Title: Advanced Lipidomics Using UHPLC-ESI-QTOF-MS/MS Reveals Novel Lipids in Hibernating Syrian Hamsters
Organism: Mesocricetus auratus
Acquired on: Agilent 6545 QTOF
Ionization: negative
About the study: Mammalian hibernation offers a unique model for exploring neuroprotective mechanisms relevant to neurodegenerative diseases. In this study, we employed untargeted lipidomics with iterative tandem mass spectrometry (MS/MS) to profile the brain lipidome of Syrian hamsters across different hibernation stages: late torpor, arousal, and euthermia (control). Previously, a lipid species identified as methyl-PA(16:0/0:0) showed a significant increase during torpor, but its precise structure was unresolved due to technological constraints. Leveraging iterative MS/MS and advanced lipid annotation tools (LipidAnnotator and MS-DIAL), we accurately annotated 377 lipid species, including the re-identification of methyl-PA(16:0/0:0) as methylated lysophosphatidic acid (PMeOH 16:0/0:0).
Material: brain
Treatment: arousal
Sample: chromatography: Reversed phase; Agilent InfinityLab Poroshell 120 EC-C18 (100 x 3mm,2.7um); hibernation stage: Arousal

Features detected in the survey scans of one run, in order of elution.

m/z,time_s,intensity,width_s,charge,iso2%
208.979,49,2.7e3,3,-,-
109.009,49,2.0e3,3,-,-
187.976,49,1.9e3,5,-,-
172.039,49,1.8e3,2,-,-
207.982,49,1.6e3,3,-,-
206.043,49,1.4e3,5,-,-
188.037,49,1.1e3,3,-,-
166.972,49,1.0e3,5,-,-
127.113,49,9.2e2,3,-,-
167.970,50,4.5e3,5,-,-
188.972,50,4.3e3,4,-,-
253.082,50,2.5e3,4,1,-
233.052,50,2.5e3,6,1,-
195.042,50,1.2e3,2,-,-
537.344,50,1.1e3,12,-,-
253.059,50,1.1e3,6,-,-
222.016,50,7.7e2,6,-,-
242.022,50,7.4e2,5,-,-
106.989,50,7.2e2,7,-,-
121.029,50,5.4e3,3,-,-
177.055,50,2.5e3,3,-,-
173.118,50,2.2e3,4,-,-
192.026,50,1.9e3,7,-,-
177.015,50,1.6e3,6,-,-
200.129,50,1.5e3,3,-,-
380.976,50,1.4e3,3,-,-
252.061,50,9.6e2,6,-,-
257.079,50,8.6e2,4,-,-
154.087,50,8.3e2,3,-,-
291.145,50,8.3e2,2,-,-
209.080,50,7.3e2,5,-,-
207.999,51,1.6e3,5,-,-
191.071,51,1.5e3,4,-,-
185.118,51,1.1e3,4,-,-
375.219,51,1.1e3,7,-,-
205.086,51,9.2e2,4,-,-
197.118,51,8.1e2,7,-,-
215.128,51,7.4e2,4,-,-
191.030,51,7.3e2,4,-,-
193.088,51,5.8e3,2,1,-
